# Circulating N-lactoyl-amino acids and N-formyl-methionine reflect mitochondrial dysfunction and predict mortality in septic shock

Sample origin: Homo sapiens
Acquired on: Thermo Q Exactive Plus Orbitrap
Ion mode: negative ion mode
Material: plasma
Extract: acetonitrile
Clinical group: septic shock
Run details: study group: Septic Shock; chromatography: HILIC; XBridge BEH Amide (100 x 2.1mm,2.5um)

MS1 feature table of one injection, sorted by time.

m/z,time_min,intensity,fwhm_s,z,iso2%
205.119,4.75,5.7e4,6,-,-
660.192,4.75,5.2e4,5,-,-
490.072,4.75,5.0e4,7,-,-
426.076,4.75,2.8e4,7,-,-
267.091,4.75,2.7e4,31,-,-
173.082,4.75,2.5e4,14,-,-
214.102,4.77,4.9e5,5,-,-
466.206,4.77,4.0e5,5,-,-
171.041,4.77,3.8e5,7,-,-
111.031,4.77,3.5e5,6,-,-
343.187,4.77,3.2e5,5,-,-
464.240,4.77,3.0e5,6,-,-
202.049,4.77,2.1e5,9,-,-
93.010,4.77,1.5e5,81,-,-
297.146,4.77,1.4e5,7,-,-
319.143,4.77,1.2e5,5,-,-
181.064,4.77,1.1e5,6,-,-
673.192,4.77,1.1e5,5,-,-
106.044,4.77,9.2e4,6,-,-
107.050,4.77,8.6e4,6,-,-
93.035,4.77,8.2e4,8,-,-
356.099,4.77,7.1e4,7,-,-
208.062,4.77,7.0e4,5,-,-
213.096,4.77,6.2e4,6,-,-
323.161,4.77,5.1e4,5,-,-
351.105,4.77,4.6e4,6,-,-
88.997,4.77,3.5e4,12,-,-
606.083,4.77,3.5e4,5,-,-
265.044,4.77,3.4e4,7,-,-
112.015,4.79,3.1e5,8,-,-
592.075,4.79,3.1e5,7,1,-
239.991,4.79,2.9e5,9,-,-
590.109,4.79,2.4e5,7,1,-
365.071,4.79,2.0e5,7,-,-
588.144,4.79,2.0e5,5,-,-
140.023,4.79,1.9e5,7,-,-
163.040,4.79,1.9e5,7,-,-
401.062,4.79,1.6e5,6,-,-
403.027,4.79,1.4e5,7,-,-
399.096,4.79,1.2e5,5,-,-
362.096,4.79,9.7e4,7,-,-
397.116,4.79,9.5e4,6,-,-
119.050,4.79,9.2e4,6,-,-
373.044,4.79,8.6e4,9,-,-
199.170,4.79,6.9e4,51,-,-
958.885,4.79,6.6e4,8,-,-
236.002,4.79,6.4e4,6,-,-
166.003,4.79,5.8e4,5,-,-
541.265,4.79,5.2e4,6,-,-
276.077,4.79,5.1e4,8,-,-
370.113,4.79,4.6e4,14,-,-
157.050,4.79,4.1e4,32,-,-
366.150,4.79,3.2e4,6,-,-
115.004,4.79,3.1e4,31,-,-
84.951,4.81,4.2e5,18,-,-
405.104,4.81,2.2e5,7,1,-
217.083,4.81,2.0e5,6,-,-
238.025,4.81,1.7e5,8,-,-
277.074,4.81,1.6e5,8,-,-
344.073,4.81,1.6e5,11,-,-
467.091,4.81,1.4e5,7,-,-
171.066,4.81,1.2e5,6,-,-
241.988,4.81,1.2e5,8,-,-
284.052,4.81,1.1e5,11,-,-
122.000,4.81,1.0e5,7,-,-
148.040,4.81,9.5e4,26,-,-
278.044,4.81,8.6e4,9,-,-
267.010,4.81,7.8e4,8,-,-
407.070,4.81,7.7e4,7,-,-
445.012,4.81,7.6e4,7,-,-
337.127,4.81,6.9e4,9,-,-
240.022,4.81,6.3e4,7,-,-
263.018,4.81,6.2e4,15,-,-
220.971,4.81,5.7e4,11,-,-
280.084,4.81,5.6e4,12,-,-
179.048,4.81,5.0e4,6,-,-
195.051,4.81,5.0e4,17,-,-
793.165,4.81,4.6e4,5,-,-
138.020,4.81,4.4e4,30,-,-
299.968,4.81,3.8e4,6,-,-
247.040,4.81,3.8e4,16,-,-
136.040,4.81,3.4e4,35,-,-
379.069,4.81,3.4e4,6,-,-
147.033,4.81,2.7e4,5,-,-
166.013,4.81,2.5e4,6,-,-
264.035,4.83,6.0e5,11,1,-
531.110,4.83,3.3e5,6,1,-
117.929,4.83,1.4e5,13,-,-
736.131,4.83,1.1e5,5,-,-
509.128,4.83,9.5e4,5,-,-
514.137,4.83,8.0e4,7,-,-
409.035,4.83,6.1e4,8,-,-
382.112,4.83,5.7e4,6,-,-
125.900,4.83,4.7e4,9,-,-
141.011,4.83,4.4e4,18,-,-
215.016,4.83,3.8e4,9,-,-
127.076,4.83,3.4e4,12,-,-
123.020,4.83,3.4e4,42,-,-
165.041,4.83,3.3e4,20,-,-
99.926,4.83,3.0e4,8,-,-
146.082,4.85,6.0e5,4,1,-
348.070,4.85,3.7e5,6,-,-
506.151,4.85,2.6e5,6,-,-
339.092,4.85,1.7e5,9,-,-
145.014,4.85,1.7e5,12,-,-
255.088,4.85,1.6e5,12,-,-
99.020,4.85,1.2e5,95,-,-
150.056,4.85,1.2e5,9,-,-
194.906,4.85,1.0e5,13,-,-
346.038,4.85,9.1e4,12,-,-
175.025,4.85,8.7e4,7,-,-
135.971,4.85,5.3e4,21,-,-
343.995,4.85,4.7e4,13,-,-
208.935,4.85,4.2e4,12,-,-
139.051,4.85,3.6e4,11,-,-
296.135,4.87,6.5e5,6,1,-
473.085,4.87,2.9e5,5,-,-
134.028,4.87,2.8e5,6,-,-
333.057,4.87,2.5e5,7,1,-
117.069,4.87,2.5e5,6,-,-
481.129,4.87,1.9e5,6,-,-
134.895,4.87,1.9e5,13,-,-
144.066,4.87,1.6e5,6,-,-
192.030,4.87,1.5e5,12,-,-
196.061,4.87,1.5e5,9,-,-
278.981,4.87,1.4e5,12,-,-
98.949,4.87,6.0e4,13,-,-
214.049,4.87,4.1e4,6,-,-
201.026,4.87,4.0e4,9,-,-
238.056,4.87,3.4e4,8,-,-
156.030,4.87,3.1e4,13,-,-
92.928,4.87,2.6e4,8,-,-
329.029,4.89,5.8e5,7,-,-
210.038,4.89,5.6e5,7,1,-
198.075,4.89,5.0e5,6,-,-
326.109,4.89,4.2e5,7,1,-
451.103,4.89,2.8e5,5,-,-
227.961,4.89,2.6e5,5,-,-
279.060,4.89,2.3e5,6,-,-
156.053,4.89,2.2e5,12,-,-
129.032,4.89,2.2e5,6,-,-
327.063,4.89,1.9e5,7,-,-
349.125,4.89,1.8e5,6,-,-
218.103,4.89,1.3e5,6,-,-
185.994,4.89,1.3e5,7,-,-
331.091,4.89,1.1e5,7,-,-
345.097,4.89,9.5e4,6,-,-
189.040,4.89,8.5e4,8,-,-
291.109,4.89,7.0e4,5,-,-
156.064,4.89,7.0e4,6,-,-
84.046,4.89,6.9e4,6,-,-
187.991,4.89,6.0e4,6,-,-
164.066,4.89,4.6e4,5,-,-
314.037,4.89,4.5e4,6,-,-
102.038,4.89,4.0e4,43,-,-
79.957,4.91,6.6e5,7,-,-
281.067,4.91,5.9e5,6,-,-
249.022,4.91,5.6e5,5,-,-
181.966,4.91,3.0e5,7,-,-
285.095,4.91,2.9e5,6,-,-
125.007,4.91,2.8e5,6,-,-
418.001,4.91,2.5e5,5,-,-
150.017,4.91,2.2e5,7,-,-
273.000,4.91,1.9e5,5,-,-
476.025,4.91,1.6e5,5,-,-
286.978,4.91,1.6e5,5,-,-
208.985,4.91,1.6e5,6,-,-
353.007,4.91,1.5e5,5,-,-
338.110,4.91,1.4e5,7,-,-
125.005,4.91,1.3e5,7,-,-
357.035,4.91,1.2e5,5,-,-
292.042,4.91,1.2e5,7,-,-
302.001,4.91,1.0e5,5,-,-
900.861,4.91,8.1e4,5,-,-
183.963,4.91,8.1e4,6,-,-
411.032,4.91,8.1e4,5,-,-
106.041,4.91,8.0e4,49,-,-
213.013,4.91,7.8e4,5,-,-
345.003,4.91,5.7e4,5,-,-
200.986,4.91,5.5e4,11,-,-
174.077,4.91,5.2e4,6,-,-
316.045,4.91,4.0e4,11,-,-
136.991,4.91,3.7e4,29,-,-
292.140,4.93,3.4e5,14,1,-
288.014,4.93,2.6e5,7,-,-
357.110,4.93,2.3e5,6,-,-
164.000,4.93,1.2e5,6,-,-
334.082,4.93,6.7e4,6,-,-
194.026,4.93,5.8e4,8,-,-
114.936,4.93,5.2e4,15,-,-
298.160,4.95,1.5e5,15,-,-
172.958,4.95,1.0e5,8,-,-
370.017,4.95,9.3e4,6,-,-
246.003,4.95,4.3e4,5,-,-
134.036,4.95,4.0e4,33,-,-
98.967,4.95,3.2e4,7,-,-
293.069,4.97,4.4e5,6,-,-
181.009,4.97,1.6e5,14,-,-
100.986,4.97,4.2e4,9,-,-
360.097,4.99,4.9e5,9,-,-
142.051,4.99,3.0e5,4,-,-
102.056,4.99,2.5e5,6,-,-
261.029,4.99,2.5e5,8,-,-
116.972,4.99,2.5e5,7,-,-
320.997,4.99,6.6e4,7,-,-
94.005,4.99,4.0e4,45,-,-
142.996,4.99,4.0e4,7,-,-
160.061,5.01,6.9e5,6,-,-
340.125,5.01,1.7e5,8,-,-
108.030,5.01,1.5e5,17,-,-
245.043,5.01,1.4e5,14,-,-
193.017,5.01,1.3e5,16,-,-
291.103,5.02,4.4e5,9,-,-
305.023,5.02,4.2e5,9,-,-
278.062,5.02,2.8e5,5,-,-
326.146,5.02,2.4e5,9,-,-
210.075,5.02,2.1e5,5,-,-
263.012,5.02,1.7e5,8,-,-
387.026,5.02,1.2e5,8,-,-
313.115,5.02,1.0e5,8,-,-
345.016,5.02,8.7e4,6,-,-
310.091,5.04,7.6e5,6,-,-
163.025,5.04,7.4e5,16,-,-
314.155,5.04,7.3e5,5,-,-
248.072,5.04,6.7e5,9,-,-
222.047,5.04,6.0e5,20,-,-
175.072,5.04,4.6e5,6,-,-
187.072,5.04,4.1e5,5,-,-
299.136,5.04,3.9e5,6,-,-
173.093,5.04,2.7e5,7,-,-
312.094,5.04,2.7e5,10,-,-
124.003,5.04,2.5e5,8,-,-
132.067,5.04,2.2e5,5,-,-
353.157,5.04,2.0e5,6,-,-
159.066,5.04,1.6e5,8,-,-
328.107,5.04,1.4e5,7,-,-
302.155,5.04,1.2e5,5,-,-
328.985,5.04,1.2e5,6,-,-
172.098,5.04,1.1e5,12,-,-
192.088,5.04,1.0e5,7,-,-
567.317,5.04,9.9e4,5,-,-
203.067,5.04,9.1e4,5,-,-
472.204,5.04,6.9e4,8,-,-
370.181,5.06,5.4e5,8,-,-
185.066,5.06,3.9e5,10,-,-
264.073,5.06,2.9e5,12,-,-
307.084,5.06,2.9e5,9,-,-
185.057,5.06,2.8e5,5,-,-
89.052,5.06,2.2e5,17,-,-
199.098,5.06,2.0e5,6,-,-
119.031,5.06,1.8e5,6,-,-
389.086,5.06,1.7e5,6,-,-
217.048,5.06,1.5e5,8,-,-
89.015,5.06,1.5e5,3,-,-
219.046,5.06,1.5e5,6,-,-
92.064,5.06,1.3e5,10,-,-
225.055,5.06,1.1e5,17,-,-
340.071,5.06,9.4e4,7,-,-
134.046,5.06,6.8e4,6,-,-
223.065,5.08,6.9e5,13,-,-
272.098,5.08,6.7e5,13,-,-
76.040,5.08,5.6e5,5,-,-
91.029,5.08,5.5e5,7,-,-
543.281,5.08,3.9e5,5,-,-
278.118,5.08,3.5e5,12,-,-
145.062,5.08,3.1e5,20,-,-
401.697,5.08,3.0e5,5,-,-
407.096,5.08,2.8e5,15,-,-
259.013,5.08,2.4e5,7,-,-
394.135,5.08,2.4e5,9,-,-
84.009,5.08,2.2e5,13,-,-
92.031,5.08,2.2e5,7,-,-
125.053,5.08,1.8e5,12,-,-
383.065,5.08,1.8e5,6,-,-
178.048,5.08,1.3e5,9,-,-
255.072,5.08,1.0e5,10,-,-
283.104,5.08,1.0e5,10,-,-
305.119,5.10,7.1e5,6,-,-
275.108,5.10,6.9e5,12,-,-
81.035,5.10,4.9e5,12,-,-
179.045,5.10,4.8e5,10,-,-
129.019,5.10,3.7e5,25,-,-
215.041,5.10,2.8e5,21,-,-
101.028,5.10,2.7e5,12,-,-
191.056,5.10,2.6e5,6,-,-
89.021,5.10,2.5e5,13,-,-
162.041,5.10,2.1e5,15,-,-
224.066,5.10,2.0e5,13,-,-
186.081,5.10,1.7e5,10,-,-
86.025,5.10,1.7e5,38,-,-
127.051,5.10,1.3e5,7,-,-
107.042,5.10,1.3e5,12,-,-
235.020,5.10,1.3e5,15,-,-
318.114,5.10,1.3e5,12,-,-
325.125,5.10,1.3e5,19,-,-
199.007,5.10,1.2e5,7,-,-
341.109,5.10,1.2e5,9,-,-
334.127,5.10,1.0e5,9,-,-
116.026,5.10,9.0e4,18,-,-
128.010,5.10,8.2e4,8,-,-
127.001,5.12,4.6e5,17,-,-
237.091,5.12,4.3e5,7,-,-
178.975,5.12,4.2e5,7,-,-
179.069,5.12,2.8e5,12,-,-
196.073,5.12,2.5e5,5,-,-
271.067,5.12,2.4e5,19,-,-
179.028,5.12,2.0e5,12,-,-
128.005,5.12,1.9e5,15,-,-
184.992,5.12,1.8e5,10,-,-
214.928,5.12,1.4e5,17,-,-
92.005,5.12,1.4e5,10,-,-
185.090,5.12,1.3e5,10,-,-
113.993,5.12,1.3e5,19,-,-
200.987,5.12,1.0e5,12,-,-
89.013,5.12,9.8e4,12,-,-
175.025,5.12,9.8e4,10,-,-
117.998,5.12,9.1e4,9,-,-
452.223,5.14,6.9e5,5,-,-
317.130,5.14,4.7e5,5,-,-
131.046,5.14,4.4e5,6,-,-
161.038,5.14,3.2e5,10,-,-
161.052,5.14,2.6e5,10,-,-
314.093,5.14,2.0e5,6,-,-
185.162,5.14,1.8e5,7,-,-
113.065,5.14,1.8e5,7,-,-
119.039,5.14,1.8e5,14,-,-
71.034,5.14,1.7e5,7,-,-
86.970,5.14,1.4e5,16,-,-
100.991,5.14,1.4e5,12,-,-
96.009,5.14,1.4e5,99,-,-
161.113,5.14,1.1e5,10,-,-
119.078,5.14,1.0e5,9,-,-
118.991,5.14,9.2e4,10,-,-
117.019,5.16,6.7e5,12,-,-
107.035,5.16,5.7e5,12,-,-
120.057,5.16,5.6e5,10,-,-
117.033,5.16,5.0e5,12,-,-
102.046,5.16,4.6e5,10,-,-
110.045,5.16,4.4e5,10,-,-
77.016,5.16,4.2e5,14,-,-
135.048,5.16,3.6e5,13,-,-
401.076,5.16,3.2e5,17,-,-
219.034,5.16,2.9e5,20,-,-
321.080,5.16,2.8e5,23,-,-
171.066,5.16,2.8e5,8,-,-
319.115,5.16,2.5e5,5,-,-
163.061,5.16,2.4e5,8,-,-
197.082,5.16,2.3e5,6,-,-
91.004,5.16,2.2e5,18,-,-
133.051,5.16,2.0e5,12,-,-
76.028,5.16,1.9e5,9,-,-
159.077,5.16,1.9e5,6,-,-
183.061,5.16,1.8e5,15,-,-
381.101,5.16,1.8e5,8,-,-
223.058,5.16,1.7e5,12,-,-
277.087,5.16,1.5e5,18,-,-
268.067,5.16,1.4e5,12,-,-
226.057,5.16,1.4e5,10,-,-
387.122,5.16,1.1e5,8,-,-
88.017,5.16,1.0e5,8,-,-
152.047,5.16,9.5e4,11,-,-
76.040,5.18,7.2e5,7,-,-
99.045,5.18,7.2e5,12,-,-
316.117,5.18,6.6e5,5,-,-
86.033,5.18,5.4e5,9,-,-
368.049,5.18,5.2e5,5,-,-
231.082,5.18,4.8e5,12,-,-
378.150,5.18,4.7e5,24,-,-
261.059,5.18,4.7e5,15,1,-
173.057,5.18,4.5e5,14,-,-
370.156,5.18,3.8e5,10,-,-
201.038,5.18,3.7e5,12,-,-
104.062,5.18,3.6e5,9,-,-
156.027,5.18,3.5e5,20,-,-
227.079,5.18,3.2e5,13,-,-
152.056,5.18,3.1e5,10,-,-
94.039,5.18,3.1e5,12,-,-
375.130,5.18,3.0e5,22,-,-
153.059,5.18,2.9e5,10,-,-
169.070,5.18,2.8e5,13,-,-
267.079,5.18,2.8e5,12,-,-
327.100,5.18,2.3e5,17,-,-
303.112,5.18,2.2e5,9,-,-
86.052,5.18,2.0e5,10,-,-
207.051,5.18,2.0e5,14,-,-
111.009,5.18,1.8e5,13,-,-
210.071,5.18,1.7e5,8,-,-
130.041,5.18,1.7e5,12,-,-
86.001,5.18,1.5e5,10,-,-
91.059,5.18,1.5e5,12,-,-
158.034,5.18,1.4e5,8,-,-
316.097,5.18,1.3e5,14,-,-
293.176,5.18,1.3e5,33,-,-
282.084,5.18,1.2e5,5,-,-
226.083,5.18,1.2e5,13,-,-
178.072,5.18,1.1e5,23,-,-
243.049,5.18,1.1e5,13,-,-
110.025,5.18,1.0e5,23,-,-
243.135,5.18,1.0e5,17,-,-
377.146,5.18,9.4e4,13,-,-
